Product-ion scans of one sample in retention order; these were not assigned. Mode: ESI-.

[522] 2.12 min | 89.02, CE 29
87.88 ... 19
88.80 ... 100

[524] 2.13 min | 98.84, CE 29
54.65 ... 4
98.74 ... 100

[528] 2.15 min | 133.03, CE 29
88.12 ... 1
100.88 ... 1
113.84 ... 1
114.83 ... 3
115.93 ... 1
132.80 ... 100

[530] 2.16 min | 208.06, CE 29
119.12 ... 6
119.92 ... 18
121.04 ... 10
145.00 ... 4
146.05 ... 8
164.03 ... 100
188.95 ... 3
189.97 ... 8

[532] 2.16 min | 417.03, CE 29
208.00 ... 100

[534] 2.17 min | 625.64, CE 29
208.05 ... 6
403.10 ... 3
414.40 ... 27
415.31 ... 100
416.15 ... 61
417.00 ... 3
581.26 ... 11
592.81 ... 4
608.68 ... 4

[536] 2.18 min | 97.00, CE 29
52.74 ... 2
96.67 ... 100

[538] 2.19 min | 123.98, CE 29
59.84 ... 3
61.63 ... 100
79.28 ... 28
79.90 ... 47
91.73 ... 3
104.90 ... 7
123.93 ... 22

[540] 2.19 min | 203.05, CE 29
115.93 ... 27
141.93 ... 11
158.97 ... 100
160.01 ... 8
172.95 ... 3
185.95 ... 9

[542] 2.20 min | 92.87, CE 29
89.91 ... 1
92.74 ... 100

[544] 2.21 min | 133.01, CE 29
114.92 ... 3
132.83 ... 100

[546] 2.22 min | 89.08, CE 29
87.77 ... 15
88.71 ... 100

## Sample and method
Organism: Nicotiana tabacum
Preparation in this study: Lyophilized leaf (6 mg) extracted in methanol with recovery standards on a MicroLab STAR system; split for LC and GC. LC-MS on Thermo LTQ in positive and negative ion modes.
Sample: method: LC-MS negative ion mode, Thermo LTQ; strain: White Burley; material: leaf
Data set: M-CMV infected Nicotiana tabacum
